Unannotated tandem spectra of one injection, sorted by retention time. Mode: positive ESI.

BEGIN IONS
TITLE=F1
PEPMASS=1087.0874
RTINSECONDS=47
120.0814 5
166.0857 14
167.0944 2
369.1741 3
922.0082 100
923.0116 25
923.1840 3
924.0110 5
927.7237 3
END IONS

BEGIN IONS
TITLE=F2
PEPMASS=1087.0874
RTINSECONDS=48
120.0785 6
166.0855 24
272.1579 3
361.1588 2
635.6631 2
762.1795 2
922.0089 100
923.0109 32
924.0131 4
924.0886 2
END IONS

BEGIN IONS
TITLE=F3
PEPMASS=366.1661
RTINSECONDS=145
91.0571 19
110.0683 39
132.0787 35
136.0758 100
146.0587 18
178.1344 22
183.0930 19
188.0684 32
203.1018 48
258.1117 25
END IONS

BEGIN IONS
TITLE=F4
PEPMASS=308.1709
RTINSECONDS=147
84.0800 26
110.0737 24
125.0712 26
129.1013 29
131.0041 21
141.1098 27
152.0553 43
171.1133 25
195.1109 100
308.1720 54
END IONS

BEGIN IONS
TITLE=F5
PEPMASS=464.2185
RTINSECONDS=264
86.0947 24
228.8511 17
229.1520 30
235.1430 16
310.1593 27
407.6782 92
408.1735 100
408.6730 35
441.2487 19
464.2148 62
END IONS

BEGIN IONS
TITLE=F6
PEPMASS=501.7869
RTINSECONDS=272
136.0720 25
185.1644 41
213.1568 28
217.1316 22
229.1537 100
245.1283 37
286.1771 20
383.2282 46
384.2295 19
399.2007 33
END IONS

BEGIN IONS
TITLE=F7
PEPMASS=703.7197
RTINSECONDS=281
200.1372 64
228.1314 69
245.1114 100
342.1812 21
360.1866 19
425.2097 27
425.2758 20
425.7129 20
455.2648 20
583.3223 39
END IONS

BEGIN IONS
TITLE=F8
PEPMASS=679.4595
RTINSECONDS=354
86.0997 12
151.0043 8
180.9566 7
213.1581 8
249.1140 7
285.0245 7
305.9586 7
492.0005 8
531.4998 11
679.4600 100
END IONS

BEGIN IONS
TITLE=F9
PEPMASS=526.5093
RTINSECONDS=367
108.0953 15
161.0044 12
317.1621 13
331.9412 12
335.2562 11
402.9012 15
415.2038 14
437.1935 100
437.2608 16
438.2023 28
END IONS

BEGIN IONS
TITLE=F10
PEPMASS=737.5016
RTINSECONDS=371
131.0018 11
161.0925 10
217.1615 10
238.2011 10
260.1363 10
322.1589 11
360.1557 11
437.1909 21
489.1557 12
737.5001 100
END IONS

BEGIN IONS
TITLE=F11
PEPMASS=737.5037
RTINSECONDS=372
116.0702 11
120.0793 12
176.0325 15
410.2682 11
437.2018 29
439.2116 15
506.2339 12
508.4413 11
735.5084 12
737.5032 100
END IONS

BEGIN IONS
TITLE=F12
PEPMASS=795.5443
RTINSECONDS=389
151.0103 11
157.1382 10
303.1034 10
327.2062 11
331.0398 10
489.2352 10
612.0988 11
768.7136 10
793.5005 10
795.5393 100
END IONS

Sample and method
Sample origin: Pseudomonas aeruginosa
Acquired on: maXis
Preparation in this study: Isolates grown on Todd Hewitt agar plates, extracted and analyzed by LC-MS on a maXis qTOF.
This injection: medium: Todd Hewitt agar; material: clinical isolate from cystic fibrosis patient
Project: CF Strains Todd Hewitt Agar
Repository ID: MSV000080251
